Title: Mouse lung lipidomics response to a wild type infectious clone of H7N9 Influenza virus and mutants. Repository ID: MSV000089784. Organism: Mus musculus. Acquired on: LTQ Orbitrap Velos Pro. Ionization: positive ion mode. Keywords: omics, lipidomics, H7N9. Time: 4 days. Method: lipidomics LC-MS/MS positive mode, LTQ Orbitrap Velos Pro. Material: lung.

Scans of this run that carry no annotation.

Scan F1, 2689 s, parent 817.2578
800.820|6, 799.655|33, 798.548|19, 785.741|6, 757.680|17
756.533|6, 742.531|6, 718.725|9, 688.487|11, 645.496|18
632.610|100, 631.653|51, 630.533|10, 629.594|6, 600.634|21
599.646|19, 577.508|6, 550.202|4, 531.652|5, 198.933|5
185.095|10, 183.989|45

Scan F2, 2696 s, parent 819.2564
792.968|5, 726.952|5, 706.440|5, 678.506|10, 677.509|18
647.498|18, 625.522|10, 602.520|15, 506.235|12, 505.232|28
481.230|19, 463.219|31, 407.254|14, 385.273|7, 212.820|5
198.974|23, 195.003|83, 192.122|5, 185.077|9, 184.073|100
164.009|10, 91.057|12

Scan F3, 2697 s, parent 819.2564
801.708|18, 800.699|15, 787.502|7, 776.658|12, 775.614|16
760.614|7, 759.527|9, 695.652|11, 678.650|16, 677.536|16
647.567|84, 634.653|73, 633.659|21, 625.480|7, 602.601|100
601.569|76, 575.649|34, 549.368|10, 548.327|44, 505.343|10
463.368|54, 184.038|10

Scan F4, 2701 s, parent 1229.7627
1211.903|12, 1193.705|24, 1191.757|14, 1185.609|37, 1171.318|35
1128.059|15, 1113.453|16, 1100.004|22, 1097.909|22, 1055.878|16
1025.247|19, 938.856|100, 897.910|18, 875.069|30, 871.447|42
865.804|12, 851.580|22, 831.984|11, 830.964|28, 825.699|12
715.293|27, 395.200|21

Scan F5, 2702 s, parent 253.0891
236.275|5, 235.136|99, 225.176|8, 217.152|34, 211.028|100
207.213|13, 197.154|6, 195.028|83, 193.175|21, 179.217|5
168.897|11, 161.128|3, 155.168|3, 139.076|6, 137.144|3
126.994|5, 123.060|5, 109.128|4

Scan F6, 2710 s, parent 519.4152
503.976|4, 502.962|35, 501.587|100, 483.409|4, 474.411|28
473.421|7, 471.379|4, 469.373|4, 461.402|4, 459.554|6
431.336|7, 429.217|8, 416.147|12, 415.087|37, 393.357|4
389.385|4, 382.081|3, 341.277|4, 281.108|19, 280.318|9
263.291|3, 163.095|5

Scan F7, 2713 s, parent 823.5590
646.458|4, 640.499|4, 602.518|4, 385.275|7, 341.306|10
311.237|5, 305.981|55, 222.014|25, 185.077|10, 184.073|100
120.966|6, 104.107|9

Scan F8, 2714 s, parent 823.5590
806.553|23, 805.602|100, 787.519|16, 778.626|6, 765.532|11
764.661|19, 722.594|6, 682.662|7, 651.521|10, 641.126|4
638.579|23, 628.672|23, 602.621|4, 479.386|13, 478.355|4
385.335|30, 341.319|24, 340.405|4, 311.249|7, 305.954|42
222.022|17, 184.012|29

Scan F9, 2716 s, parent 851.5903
819.472|32, 793.495|5, 750.444|9, 732.618|5, 723.397|4
668.595|20, 523.260|6, 476.263|5, 469.291|5, 374.209|4
284.025|10, 279.267|12, 243.996|41, 228.966|5, 228.082|4
219.865|4, 184.073|36, 135.118|4, 118.998|4, 117.068|6
114.963|4, 102.055|100

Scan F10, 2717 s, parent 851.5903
851.584|55, 806.511|30, 792.592|3, 607.520|100, 566.299|27
496.294|7, 385.264|17, 324.267|34

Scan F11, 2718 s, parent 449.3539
433.090|4, 432.183|4, 431.345|14, 404.269|9, 393.194|5
391.280|4, 389.226|6, 309.161|20, 308.158|21, 307.287|5
291.120|94, 290.170|100, 289.133|41, 287.974|4, 149.930|8
148.986|10, 143.105|12, 142.077|50, 141.046|66, 99.079|18
85.104|19

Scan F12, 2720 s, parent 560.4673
543.421|26, 542.402|39, 524.719|7, 515.206|21, 501.237|6
500.265|15, 497.294|9, 479.456|11, 472.455|4, 470.423|5
463.390|4, 461.381|100, 441.272|4, 430.340|7, 429.183|10
428.441|6, 413.064|5, 403.089|4, 360.079|5, 257.185|6
181.068|4, 167.135|5

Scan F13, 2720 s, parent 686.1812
431.086|3, 429.089|8, 361.027|6, 359.029|16, 357.068|5
355.070|100, 343.015|4, 341.019|13, 299.062|23, 285.010|26
281.051|20, 266.999|5, 225.043|11, 223.064|20, 149.045|6

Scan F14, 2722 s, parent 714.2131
696.665|15, 695.560|9, 669.340|15, 578.590|51, 577.498|90
475.385|12, 457.336|12, 449.273|19, 429.108|9, 419.167|13
401.272|20, 394.213|14, 393.262|50, 376.203|9, 375.238|43
371.060|100, 355.067|70, 303.216|27, 285.239|16, 265.181|39
210.950|32, 154.976|30

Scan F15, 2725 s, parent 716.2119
699.601|9, 698.517|33, 697.690|20, 671.522|8, 657.476|9
655.529|7, 653.450|19, 639.276|12, 579.242|19, 575.626|9
447.011|19, 395.262|9, 377.219|8, 373.085|50, 372.103|35
371.109|60, 357.059|55, 356.057|21, 355.101|33, 353.251|12
210.975|7, 183.952|100

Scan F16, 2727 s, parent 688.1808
373.103|6, 361.026|12, 359.031|6, 357.068|100, 356.071|40
355.070|82, 343.016|5, 341.015|9, 301.059|22, 300.062|11
299.062|22, 287.007|16, 286.009|10, 285.010|30, 283.049|13
282.051|9, 281.052|27, 227.041|8, 225.045|11, 224.066|6
223.064|30, 149.045|7

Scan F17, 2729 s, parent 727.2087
668.435|10, 667.429|4, 607.568|4, 544.440|34, 543.439|30
522.459|27, 521.456|22, 237.222|3, 184.073|35, 147.984|4
146.982|100, 121.102|4

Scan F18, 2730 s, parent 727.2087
682.543|8, 668.466|62, 667.499|100, 666.858|5, 629.559|18
607.710|3, 544.477|11, 543.500|13, 184.014|5

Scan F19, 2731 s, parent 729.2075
711.630|4, 710.837|4, 670.549|11, 669.477|31, 631.661|3
630.632|8, 185.044|9, 183.978|100

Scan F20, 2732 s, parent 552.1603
534.930|25, 503.098|25, 237.057|100

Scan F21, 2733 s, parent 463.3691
446.212|100, 427.388|12, 351.147|31, 333.000|14, 323.179|32
322.180|28, 309.173|36, 308.092|24, 307.248|12, 305.122|77
304.139|66, 303.189|22, 291.118|69, 290.126|92, 289.063|44
157.068|15, 156.137|40, 155.097|55, 143.158|11, 142.060|54
141.051|61, 99.076|42

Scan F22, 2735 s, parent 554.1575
239.076|56, 238.080|29, 237.079|100

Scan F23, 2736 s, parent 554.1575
537.099|37, 536.276|14, 509.507|5, 505.148|50, 491.514|3
239.040|76, 238.050|38, 237.071|100

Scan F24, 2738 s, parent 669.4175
651.609|11, 624.566|14, 623.715|8, 611.298|8, 606.496|43
605.459|31, 588.545|7, 587.570|6, 571.562|7, 564.143|100
563.200|24, 522.222|13, 521.512|6, 504.093|73, 503.061|15
484.382|7, 474.058|10, 432.094|59, 431.045|28, 416.067|8
367.273|11, 313.274|6

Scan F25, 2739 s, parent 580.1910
563.371|15, 562.464|100, 561.534|58, 544.474|12, 535.504|94
534.378|28, 522.307|12, 520.668|20, 519.548|12, 517.625|35
505.728|12, 504.497|14, 503.142|23, 482.449|31, 476.099|15
459.375|18, 439.407|37, 392.304|15, 265.261|14, 238.979|17
237.143|35, 213.203|12

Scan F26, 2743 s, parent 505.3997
497.083|8, 489.231|17, 488.580|10, 487.381|38, 460.315|61
459.409|5, 447.317|5, 445.335|6, 418.094|4, 417.045|40
416.174|9, 401.090|6, 344.015|4, 343.003|15, 301.202|5
283.932|6, 283.030|100, 282.062|31, 281.019|64, 223.085|9
222.055|4, 221.010|8

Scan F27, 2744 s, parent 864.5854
847.684|14, 846.666|29, 832.500|51, 829.057|10, 806.646|17
805.607|15, 804.742|13, 801.248|32, 777.660|22, 763.611|23
724.610|16, 679.656|100, 665.723|9, 653.027|17, 607.643|29
579.237|16, 568.490|11, 563.198|14, 445.195|8, 385.334|8
324.390|9, 258.043|20

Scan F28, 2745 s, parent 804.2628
786.591|63, 785.697|11, 761.688|8, 745.617|14, 744.550|10
741.213|41, 619.596|48, 605.666|10, 563.426|15, 519.278|7
518.547|10, 503.188|36, 445.141|16, 444.267|51, 429.110|24
418.362|8, 387.310|9, 371.105|20, 361.266|19, 355.049|19
281.060|16, 184.028|100

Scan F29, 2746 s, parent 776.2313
759.540|6, 758.577|77, 757.784|18, 741.014|82, 717.493|31
635.582|9, 634.542|6, 593.434|5, 591.546|25, 519.231|9
503.126|39, 496.341|10, 445.156|19, 429.027|19, 392.254|9
390.279|9, 371.068|21, 355.045|12, 340.887|5, 297.083|10
281.030|17, 183.961|100

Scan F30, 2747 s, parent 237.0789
237.079|100, 223.064|4, 195.036|54, 134.979|6, 116.968|45

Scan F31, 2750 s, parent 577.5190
577.527|100, 560.592|3, 559.586|8, 521.576|2, 517.572|1
503.553|9, 437.202|3, 423.136|2, 321.237|6, 266.114|2
265.193|39, 247.232|8, 239.155|18, 237.228|2, 221.213|2
165.061|3, 151.080|3, 149.083|3, 137.071|2, 135.068|3
125.112|1, 123.053|3

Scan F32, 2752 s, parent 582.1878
565.474|3, 564.409|9, 537.201|6, 533.181|100, 526.237|3
519.382|9, 503.141|6, 371.117|10, 311.217|4, 237.057|32

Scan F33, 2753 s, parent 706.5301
688.657|4, 186.020|12, 185.037|24, 184.012|100

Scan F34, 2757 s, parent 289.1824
272.329|18, 271.195|100, 254.137|5, 247.176|7, 245.127|4
244.182|4, 243.174|7, 233.236|6, 229.945|4, 229.074|17
215.237|6, 193.182|6, 191.177|7, 189.211|6, 184.108|7
166.111|4, 152.044|4, 123.148|4, 107.132|11, 97.037|9

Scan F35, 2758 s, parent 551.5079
533.375|6, 240.036|3, 239.144|100, 221.185|11, 165.149|5
151.089|5, 137.012|9, 125.063|4, 123.045|9

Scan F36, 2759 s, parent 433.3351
416.293|6, 415.457|16, 414.770|3, 388.171|4, 345.184|3
323.952|4, 322.914|30, 321.969|5, 320.909|46, 319.016|8
307.223|18, 293.166|30, 289.088|100, 275.108|93, 209.027|5
148.976|18, 141.085|68, 127.088|60, 99.068|16, 85.095|30

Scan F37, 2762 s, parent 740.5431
722.599|8, 695.478|100, 681.549|3, 647.568|5, 639.393|8
604.671|3, 599.560|14, 377.385|4

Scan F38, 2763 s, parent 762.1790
744.562|5, 727.130|100, 711.132|7, 705.536|3, 621.502|13
579.101|12, 577.545|10, 505.064|12, 489.059|9, 431.104|3
371.050|6, 355.024|4, 183.987|21

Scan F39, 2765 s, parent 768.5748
551.503|100, 313.274|16, 239.237|9, 198.974|22, 184.073|6
109.101|4, 95.086|5

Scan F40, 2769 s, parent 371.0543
355.063|36, 353.086|30, 352.282|4, 328.954|100, 325.205|6
310.968|10, 294.957|13, 259.125|31, 241.051|12, 203.079|3
194.962|27, 146.953|8, 128.961|10

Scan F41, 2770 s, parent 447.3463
307.146|24, 289.051|100, 148.941|10, 141.056|57, 99.079|13

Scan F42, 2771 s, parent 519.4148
503.191|35, 502.357|27, 501.409|60, 500.730|12, 483.289|14
474.352|21, 473.465|10, 459.337|16, 456.346|9, 449.254|11
416.116|21, 415.064|100, 414.376|9, 388.805|11, 341.038|8
330.205|8, 327.067|9, 311.350|8, 296.984|39, 281.990|10
281.116|37, 163.042|35

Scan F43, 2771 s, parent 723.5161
693.191|6, 664.469|35, 618.385|5, 611.030|5, 540.474|100
485.247|5, 409.999|5, 361.128|5, 357.162|5, 310.882|5
308.263|6, 284.885|5, 222.915|5, 185.077|11, 184.073|46
170.933|5, 151.146|6, 148.997|9, 135.981|5

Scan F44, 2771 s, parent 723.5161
706.618|7, 705.511|18, 678.578|4, 677.614|6, 665.397|4
664.462|100, 660.690|7, 625.612|4, 597.538|14, 552.616|11
365.238|17, 364.368|25, 360.274|7, 359.402|3, 184.009|6

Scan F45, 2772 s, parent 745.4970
591.560|7, 573.517|43, 551.570|78, 489.226|4, 194.966|100

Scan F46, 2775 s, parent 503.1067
415.037|37, 359.029|17, 344.977|41, 341.018|13, 326.966|11
299.062|86, 281.051|68, 239.095|9, 221.084|19, 167.055|19
149.045|100, 147.066|9

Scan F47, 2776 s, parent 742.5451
725.475|9, 724.569|30, 697.591|100, 696.753|16, 683.436|64
665.641|9, 661.584|8, 651.367|6, 649.471|13, 641.625|6
633.552|8, 626.652|7, 607.178|10, 601.516|68, 599.641|13
564.597|8, 559.618|6, 524.391|6, 491.191|7, 379.302|10
353.228|7, 183.992|58

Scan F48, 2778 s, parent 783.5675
195.003|10, 185.077|13, 184.073|100, 125.000|6

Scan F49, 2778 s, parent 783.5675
765.496|72, 724.609|31, 723.687|12, 720.677|11, 719.760|8
709.484|19, 682.595|12, 642.585|79, 611.486|37, 599.607|25
589.492|12, 584.618|61, 583.558|11, 552.670|8, 545.237|9
527.295|9, 510.529|9, 471.329|14, 214.944|9, 194.938|11
185.065|17, 183.995|100

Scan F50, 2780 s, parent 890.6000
873.879|27, 872.652|100, 858.536|40, 855.839|22, 845.366|16
832.706|29, 830.836|19, 827.575|30, 805.650|19, 803.669|26
789.713|47, 780.649|15, 756.012|16, 750.528|39, 705.694|84
653.600|17, 648.531|15, 633.633|78, 627.630|22, 591.439|24
585.415|16, 258.078|46

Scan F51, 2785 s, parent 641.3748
624.622|26, 623.312|65, 599.586|7, 598.470|8, 596.423|21
595.535|8, 583.421|14, 578.506|24, 577.779|9, 560.496|6
550.310|6, 549.197|7, 543.627|6, 537.074|13, 536.208|12
500.488|5, 461.133|9, 405.395|6, 357.019|7, 353.312|6
319.274|6, 194.921|100

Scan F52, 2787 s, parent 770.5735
599.503|100, 553.510|96, 552.507|29, 551.503|17, 361.273|4
315.280|4, 314.278|7, 313.274|67, 269.226|4, 239.237|7
203.179|8, 184.073|20, 183.042|15, 123.117|4, 109.101|5
95.086|6

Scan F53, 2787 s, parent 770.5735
600.237|5, 599.536|100, 553.532|64, 552.565|20, 551.545|11
313.234|4

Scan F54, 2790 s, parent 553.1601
536.145|66, 535.092|5, 504.092|29, 503.325|4, 298.273|5
297.314|4, 241.206|14, 240.164|80, 239.182|100, 238.242|4
237.114|4, 222.216|7, 221.134|13, 165.119|4, 151.131|7
139.092|3, 138.096|4, 137.104|7, 125.076|4, 124.101|5
123.098|13

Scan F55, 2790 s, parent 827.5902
644.473|4, 324.290|4, 279.268|10, 184.073|15, 121.101|4
102.055|100, 95.086|4

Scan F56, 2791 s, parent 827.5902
809.585|8, 782.466|32, 768.482|8, 767.524|9, 583.526|100
542.271|34, 496.269|8, 441.223|3, 361.228|15, 324.271|26

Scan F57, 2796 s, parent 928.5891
910.844|100, 910.201|18, 896.684|17, 893.718|26, 884.921|28
870.774|33, 868.499|14, 854.876|17, 841.714|13, 833.635|12
827.751|11, 807.642|12, 760.432|12, 742.444|11, 688.690|12
668.617|15, 623.847|26, 607.519|15, 598.629|12, 515.426|11
491.362|12, 278.099|11

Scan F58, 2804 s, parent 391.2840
373.299|8, 279.084|98, 261.003|24, 166.964|23, 148.971|100
113.055|35

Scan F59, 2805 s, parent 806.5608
788.609|11, 787.757|4, 743.127|4, 705.510|5, 704.494|3
665.564|5, 621.542|4, 589.643|6, 221.940|4, 185.983|8
184.966|22, 183.989|100

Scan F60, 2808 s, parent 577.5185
577.511|100, 559.622|3, 503.459|8, 321.213|12, 303.262|3
265.179|37, 247.159|9, 239.141|18, 221.203|3, 177.114|2
165.087|3, 163.119|2, 151.127|3, 149.068|2, 137.083|2
135.014|3, 123.021|2, 121.079|1
